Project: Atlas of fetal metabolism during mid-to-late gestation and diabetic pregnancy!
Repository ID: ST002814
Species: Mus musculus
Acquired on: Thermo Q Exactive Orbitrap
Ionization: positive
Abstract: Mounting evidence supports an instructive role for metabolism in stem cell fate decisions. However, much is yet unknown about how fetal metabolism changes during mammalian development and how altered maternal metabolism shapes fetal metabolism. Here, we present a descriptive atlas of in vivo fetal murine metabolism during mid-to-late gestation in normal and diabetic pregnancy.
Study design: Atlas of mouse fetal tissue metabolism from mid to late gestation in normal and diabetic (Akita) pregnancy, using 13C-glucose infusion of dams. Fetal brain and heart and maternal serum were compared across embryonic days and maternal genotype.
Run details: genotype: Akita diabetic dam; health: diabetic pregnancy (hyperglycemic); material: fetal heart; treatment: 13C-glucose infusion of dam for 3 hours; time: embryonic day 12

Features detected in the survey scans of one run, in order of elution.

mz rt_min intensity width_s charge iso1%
161.0916 6.11 1.1e5 26 - -
188.0347 6.11 1.0e5 19 - -
309.1467 6.11 9.9e4 33 - -
160.1537 6.16 2.1e5 23 - -
143.0813 6.16 2.1e5 29 - -
116.0786 6.16 1.8e5 23 - -
247.1282 6.16 6.7e4 19 - -
157.0969 6.16 6.5e4 46 - -
386.0979 6.21 1.7e5 19 - -
162.0986 6.21 1.5e5 29 - -
160.0785 6.21 1.4e5 16 - -
369.2119 6.21 9.3e4 29 - -
162.1567 6.21 9.0e4 16 - -
130.1589 6.21 6.7e4 26 - -
162.0696 6.21 5.9e4 16 - -
124.0968 6.21 3.5e4 29 - -
160.1254 6.27 2.7e5 23 - -
160.1399 6.27 2.3e5 26 - -
160.1419 6.27 1.1e5 19 - -
213.0630 6.27 9.9e4 19 - -
167.1538 6.27 8.5e4 29 - -
160.1598 6.27 6.9e4 26 - -
160.1217 6.27 6.4e4 26 - -
91.2857 6.27 4.1e4 19 - -
385.1273 6.32 1.1e5 19 - -
181.0077 6.32 7.0e4 23 - -
139.0177 6.32 6.0e4 62 - -
408.1644 6.32 5.0e4 16 - -
85.0282 6.32 4.5e4 19 - -
122.0963 6.32 4.4e4 13 - -
392.0942 6.32 4.1e4 26 - -
386.1941 6.32 3.6e4 13 - -
468.2425 6.32 2.3e4 46 - -
269.0388 6.37 2.4e5 23 - -
199.0362 6.37 2.3e5 26 - -
160.1870 6.37 1.3e5 23 - -
221.0180 6.37 7.9e4 20 - -
192.1226 6.37 5.7e4 23 - -
102.0915 6.37 5.7e4 29 - -
216.0625 6.37 5.2e4 20 - -
291.0207 6.37 4.6e4 23 - -
112.0757 6.37 2.6e4 13 - -
212.0827 6.43 1.5e5 29 - -
162.0596 6.43 1.2e5 26 - -
210.0757 6.43 6.8e4 20 - -
480.1260 6.43 6.7e4 20 - -
342.2012 6.43 5.9e4 20 - -
440.2043 6.43 4.0e4 75 - -
144.1016 6.43 3.7e4 26 - -
344.0889 6.43 3.1e4 26 - -
262.1278 6.48 1.5e5 20 - -
260.0734 6.48 1.2e5 29 - -
430.1243 6.48 6.3e4 26 - -
183.0430 6.48 5.5e4 29 - -
352.1004 6.48 5.2e4 32 - -
302.0989 6.48 3.0e4 16 - -
244.1900 6.48 2.3e4 29 - -
413.0961 6.54 2.4e5 20 1 13
220.0810 6.54 2.3e5 23 - -
168.0763 6.54 2.2e5 20 - -
408.1424 6.54 2.2e5 23 1 16
289.0481 6.54 1.7e5 16 - -
238.0916 6.54 1.2e5 20 - -
435.0780 6.54 8.4e4 20 - -
292.0347 6.54 7.9e4 20 - -
307.0585 6.54 7.1e4 16 - -
718.0205 6.54 6.9e4 13 - -
212.1385 6.54 6.6e4 16 - -
390.1317 6.54 6.4e4 16 - -
209.0725 6.54 5.6e4 20 - -
716.0226 6.54 5.0e4 13 - -
228.1225 6.54 4.8e4 48 - -
329.0406 6.54 4.5e4 16 - -
141.9988 6.54 3.9e4 16 - -
259.0919 6.54 3.7e4 16 - -
669.1787 6.54 3.7e4 16 - -
266.1228 6.54 3.6e4 19 - -
216.0861 6.54 3.4e4 32 - -
148.0603 6.54 3.0e4 26 - -
222.0967 6.54 2.9e4 23 - -
202.0697 6.54 2.7e4 23 - -
380.1904 6.54 2.6e4 29 - -
236.1494 6.54 2.5e4 13 - -
206.0668 6.54 1.5e4 19 - -
715.0623 6.59 2.7e5 13 - -
711.0682 6.59 2.7e5 13 - -
212.0840 6.59 2.0e5 33 - -
189.1062 6.59 1.7e5 13 - -
717.0592 6.59 1.7e5 13 - -
256.1649 6.59 1.3e5 52 1 13
709.0709 6.59 1.3e5 13 - -
282.1176 6.59 1.2e5 23 1 19
322.1059 6.59 1.2e5 16 - -
165.0754 6.59 1.2e5 16 - -
356.0902 6.59 8.7e4 16 - -
215.0938 6.59 8.5e4 52 - -
719.0562 6.59 7.2e4 13 - -
212.0522 6.59 6.6e4 42 - -
248.1121 6.59 5.8e4 26 - -
220.1173 6.59 5.4e4 23 - -
186.0962 6.59 5.0e4 13 - -
206.1328 6.59 5.0e4 13 - -
212.1112 6.59 4.7e4 39 - -
89.0350 6.59 4.5e4 19 - -
245.1126 6.59 4.2e4 39 - -
206.0624 6.59 4.1e4 16 - -
203.0910 6.59 3.9e4 19 - -
218.0442 6.59 3.8e4 29 - -
147.0649 6.59 3.8e4 16 - -
380.0954 6.59 3.8e4 16 - -
129.0546 6.59 3.7e4 19 - -
330.1286 6.59 3.4e4 16 - -
368.0900 6.59 3.4e4 13 - -
348.0853 6.59 3.2e4 16 - -
246.1331 6.59 3.0e4 39 - -
401.2463 6.59 2.9e4 36 - -
224.0552 6.59 2.9e4 19 - -
207.1587 6.59 2.7e4 39 - -
195.1222 6.59 2.5e4 45 - -
225.0729 6.59 2.4e4 16 - -
351.1575 6.59 2.4e4 13 - -
244.1174 6.59 2.3e4 36 - -
277.0886 6.59 2.3e4 23 - -
180.1590 6.59 2.2e4 32 - -
170.1173 6.59 2.2e4 33 - -
226.1077 6.59 2.2e4 29 - -
81.0452 6.59 1.9e4 26 - -
168.0686 6.59 1.9e4 33 - -
384.1487 6.59 1.8e4 23 - -
104.0426 6.59 1.8e4 23 - -
212.0606 6.64 2.3e5 55 - -
212.0864 6.64 1.6e5 29 - -
332.0744 6.64 1.3e5 19 - -
212.0115 6.64 1.0e5 26 - -
252.1071 6.64 6.0e4 29 - -
212.1355 6.64 6.0e4 23 - -
292.1020 6.64 4.8e4 19 - -
543.1616 6.64 3.2e4 16 - -
149.1282 6.64 2.6e4 19 - -
219.0973 6.64 2.5e4 26 - -
288.1376 6.64 2.4e4 16 - -
196.0802 6.64 2.4e4 32 - -
151.0964 6.64 2.3e4 33 - -
253.1107 6.64 2.3e4 13 - -
274.1754 6.64 1.7e4 26 - -
143.1065 6.64 1.5e4 29 - -
118.1002 6.64 1.5e4 23 - -
211.1001 6.64 1.4e4 23 - -
504.3226 6.70 2.2e5 16 1 29
654.3303 6.70 1.2e5 16 1 28
148.0966 6.70 1.1e5 52 - -
299.3049 6.70 1.1e5 32 - -
256.2629 6.70 7.3e4 42 - -
120.0601 6.70 5.7e4 19 - -
274.0910 6.70 5.4e4 19 - -
810.1310 6.70 5.1e4 23 1 44
574.0931 6.70 4.7e4 26 - -
502.3149 6.70 4.6e4 42 - -
304.0994 6.70 4.1e4 16 - -
375.1162 6.70 3.6e4 13 - -
497.2011 6.70 3.1e4 23 - -
263.2358 6.70 2.6e4 29 - -
316.2836 6.70 2.5e4 29 - -
212.0483 6.70 2.3e4 26 - -
171.0886 6.70 2.0e4 23 - -
224.1852 6.70 1.9e4 29 - -
224.1278 6.70 1.4e4 29 - -
212.1265 6.75 2.1e5 35 1 8
193.0944 6.75 1.6e5 29 - -
164.0291 6.75 1.5e5 19 - -
416.1553 6.75 1.2e5 19 - -
221.0418 6.75 1.1e5 19 - -
208.0780 6.75 1.1e5 23 1 25
297.2893 6.75 8.2e4 16 - -
204.0976 6.75 7.6e4 29 - -
288.2889 6.75 7.4e4 13 - -
209.0682 6.75 5.5e4 72 - -
314.0839 6.75 5.4e4 19 - -
278.0183 6.75 5.2e4 19 - -
176.1278 6.75 5.0e4 23 - -
210.0848 6.75 4.1e4 19 - -
120.0835 6.75 3.8e4 20 - -
414.1392 6.75 3.7e4 29 - -
260.1713 6.75 3.3e4 16 - -
296.2576 6.75 2.8e4 33 - -
387.1464 6.75 2.5e4 13 - -
401.3364 6.75 2.4e4 13 - -
155.0424 6.75 2.0e4 16 - -
439.2093 6.75 1.2e4 16 - -
444.1500 6.81 1.5e5 16 - -
249.0365 6.81 1.2e5 16 - -
310.1123 6.81 8.9e4 23 - -
358.1964 6.81 7.6e4 19 - -
133.0606 6.81 7.4e4 29 - -
142.0473 6.81 7.2e4 16 - -
312.1156 6.81 7.2e4 16 - -
237.0760 6.81 5.8e4 19 - -
302.1437 6.81 5.8e4 23 - -
212.1082 6.81 5.7e4 29 - -
382.1992 6.81 5.3e4 49 - -
212.0780 6.81 3.6e4 29 - -
246.1806 6.81 3.3e4 16 - -
274.1867 6.81 2.6e4 16 - -
252.0477 6.81 2.6e4 19 - -
198.0427 6.81 2.3e4 13 - -
251.0539 6.81 2.3e4 19 - -
205.1003 6.81 2.2e4 19 - -
190.0495 6.81 2.1e4 35 - -
193.1332 6.81 2.1e4 29 - -
394.1267 6.81 1.9e4 16 - -
332.1845 6.81 1.8e4 26 - -
178.0708 6.81 1.7e4 23 - -
180.0440 6.81 1.6e4 19 - -
387.1785 6.81 1.6e4 16 - -
290.1701 6.81 1.6e4 13 - -
276.1905 6.86 2.4e5 16 - -
120.0807 6.86 1.7e5 16 - -
212.0637 6.86 1.6e5 17 - -
212.1052 6.86 1.6e5 58 - -
210.0969 6.86 1.5e5 29 - -
176.0914 6.86 1.3e5 23 - -
120.0701 6.86 1.2e5 23 1 12
219.0471 6.86 1.2e5 16 - -
405.0675 6.86 1.0e5 16 - -
212.0146 6.86 8.6e4 19 - -
120.0691 6.86 7.9e4 16 - -
502.1436 6.86 6.7e4 17 - -
330.1384 6.86 6.7e4 20 - -
474.1602 6.86 6.6e4 13 - -
346.1058 6.86 6.5e4 32 - -
219.0263 6.86 4.1e4 26 - -
735.2325 6.86 4.0e4 16 - -
378.0800 6.86 4.0e4 20 - -
189.0866 6.86 3.9e4 26 - -
120.0715 6.86 3.5e4 16 - -
212.1198 6.86 2.7e4 26 - -
142.0861 6.86 2.5e4 39 - -
234.0966 6.86 2.1e4 26 - -
186.1234 6.86 2.0e4 26 - -
149.1170 6.86 1.5e4 20 - -
120.0514 6.92 1.4e5 16 - -
120.0611 6.92 9.5e4 20 - -
146.1649 6.92 9.4e4 81 - -
212.1764 6.92 8.3e4 48 - -
401.2133 6.92 8.2e4 23 - -
120.0296 6.92 6.6e4 23 - -
223.0808 6.92 5.0e4 19 - -
360.1489 6.92 4.8e4 13 - -
231.0969 6.92 4.7e4 26 - -
320.0904 6.92 4.2e4 16 - -
164.0665 6.92 3.4e4 39 - -
345.1870 6.92 3.3e4 17 - -
231.1170 6.92 2.8e4 26 - -
338.1812 6.92 2.7e4 13 - -
185.1281 6.92 2.4e4 20 - -
120.0756 6.92 2.3e4 13 - -
304.2473 6.92 1.8e4 33 - -
97.9916 6.92 1.7e4 16 - -
157.0493 6.92 1.5e4 17 - -
773.0748 6.97 2.1e5 10 - -
332.0900 6.97 1.5e5 29 - -
153.1383 6.97 1.4e5 29 - -
398.0320 6.97 1.3e5 19 - -
219.1335 6.97 9.0e4 22 - -
648.0610 6.97 5.9e4 12 - -
126.0346 6.97 5.4e4 12 - -
775.0705 6.97 5.3e4 15 - -
251.1232 6.97 3.6e4 16 - -
365.1195 6.97 2.7e4 13 - -
205.0856 6.97 2.2e4 29 - -
170.0573 7.02 1.8e5 25 - -
247.1394 7.02 1.8e5 22 - -
336.0861 7.02 1.2e5 25 - -
174.0869 7.02 9.6e4 32 - -
196.0600 7.02 5.4e4 22 - -
203.0482 7.02 4.5e4 19 - -
233.1126 7.02 3.8e4 20 - -
212.1162 7.02 3.6e4 39 - -
228.2316 7.02 2.2e4 29 - -
258.0022 7.08 2.2e5 12 - -
125.9851 7.08 2.0e5 12 - -
104.1071 7.08 1.6e5 16 - -
343.1525 7.08 1.3e5 22 - -
876.1064 7.08 1.2e5 16 - -
751.0930 7.08 1.1e5 16 - -
98.9833 7.08 1.1e5 19 - -
361.0863 7.08 7.5e4 16 - -
768.1196 7.08 6.5e4 12 - -
337.1088 7.08 5.3e4 19 - -
375.1976 7.08 3.9e4 12 - -
250.1498 7.08 3.9e4 15 - -
362.0825 7.12 2.7e5 19 - -
126.0267 7.12 2.6e5 25 - -
126.0257 7.12 2.2e5 25 - -
262.1024 7.12 2.1e5 16 - -
258.1316 7.12 1.9e5 25 - -
126.0598 7.12 1.9e5 16 - -
126.0406 7.12 1.6e5 19 - -
280.0911 7.12 1.5e5 28 - -
126.0022 7.12 1.4e5 25 - -
126.0160 7.12 1.3e5 12 - -
469.1966 7.12 1.1e5 19 - -
283.1091 7.12 1.1e5 16 - -
86.0959 7.12 9.3e4 12 - -
258.4398 7.12 8.5e4 19 - -
643.1043 7.12 8.5e4 16 - -
126.0115 7.12 8.4e4 15 - -
90.0448 7.12 8.2e4 19 - -
508.1375 7.12 7.5e4 12 - -
520.0860 7.12 7.0e4 19 - -
257.0791 7.12 5.6e4 19 - -
633.1511 7.12 5.4e4 19 - -
114.0551 7.12 4.3e4 9 - -
452.1778 7.12 4.2e4 12 - -
246.0215 7.12 3.7e4 12 - -
127.0189 7.17 1.7e5 22 - -
446.1577 7.17 1.6e5 19 1 24
515.2109 7.17 9.4e4 15 - -
110.0073 7.17 9.0e4 16 - -
252.0339 7.17 8.2e4 16 - -
71.0728 7.17 8.1e4 19 - -
90.0580 7.17 7.6e4 22 - -
132.0483 7.17 7.1e4 19 - -
90.0781 7.17 5.7e4 28 - -
965.1524 7.17 5.7e4 13 - -
273.0173 7.17 5.5e4 35 - -
258.0825 7.23 2.2e5 25 - -
715.1260 7.23 1.8e5 19 - -
258.0748 7.23 1.6e5 25 - -
90.0644 7.23 1.4e5 22 - -
126.0282 7.23 1.1e5 16 - -
468.1071 7.23 1.0e5 13 - -
590.1117 7.28 2.5e5 19 - -
126.0129 7.28 8.8e4 22 - -
91.0523 7.28 5.8e4 25 - -
91.2858 7.28 4.2e4 41 - -
90.0459 7.33 1.8e5 19 - -
147.0509 7.33 1.2e5 25 - -
72.0555 7.33 1.1e5 16 - -
84.0447 7.39 2.5e5 16 - -
485.0697 7.39 2.2e5 19 - -
610.0843 7.39 1.5e5 15 - -
735.0971 7.39 1.1e5 12 - -
87.0790 7.39 1.1e5 22 - -
147.0896 7.39 1.0e5 22 - -
130.0332 7.39 9.3e4 25 - -
360.0551 7.39 8.3e4 15 - -
405.2078 7.39 7.8e4 22 - -
129.0657 7.44 1.9e5 22 - -
101.0712 7.44 1.8e5 28 - -
147.0873 7.44 1.6e5 22 - -
147.0994 7.44 1.5e5 28 - -
118.1226 7.44 1.4e5 19 - -
130.0654 7.44 9.6e4 19 - -
217.1289 7.44 7.9e4 12 - -
186.1056 7.44 7.5e4 16 - -
522.1187 7.44 6.5e4 15 - -
110.0394 7.44 6.2e4 16 - -
914.1412 7.44 5.9e4 16 - -
180.0863 7.44 5.0e4 25 - -
789.1287 7.49 2.0e5 22 1 26
171.0761 7.49 1.7e5 25 - -
123.0554 7.49 1.7e5 31 - -
92.0168 7.49 1.6e5 22 - -
559.1565 7.49 1.4e5 25 - -
73.7900 7.49 1.2e5 22 - -
136.0612 7.49 1.1e5 25 - -
469.0736 7.49 8.0e4 12 - -
542.0665 7.49 5.2e4 19 - -
111.0265 7.49 5.0e4 16 - -
74.0606 7.49 2.9e4 22 - -
321.1139 7.54 2.3e5 25 - -
147.0857 7.54 1.1e5 25 - -
367.1491 7.54 8.1e4 16 - -
110.0143 7.54 6.4e4 25 - -
87.0557 7.54 5.7e4 25 - -
130.0542 7.54 5.3e4 28 - -
245.1127 7.54 4.9e4 25 - -
189.1228 7.54 4.9e4 19 - -
109.9966 7.54 3.2e4 12 - -
252.1436 7.54 2.7e4 16 - -
149.0229 7.59 1.7e5 34 - -
192.1591 7.59 1.5e5 75 - -
156.0970 7.59 8.1e4 28 - -
433.1045 7.59 7.6e4 19 - -
323.1441 7.59 5.7e4 19 - -
156.0244 7.59 4.5e4 19 - -
397.0931 7.59 4.5e4 13 - -
244.1650 7.59 3.9e4 12 - -
116.0343 7.59 3.8e4 12 - -
155.0423 7.65 1.4e5 16 - -
157.0737 7.65 1.0e5 25 - -
220.0809 7.65 1.0e5 22 - -
272.1709 7.65 8.2e4 19 - -
219.0970 7.65 7.0e4 13 - -
167.0335 7.65 5.5e4 16 - -
266.1228 7.65 5.4e4 19 - -
308.0305 7.65 3.3e4 13 - -
284.1331 7.65 2.0e4 13 - -
146.0921 7.70 2.7e5 22 - -
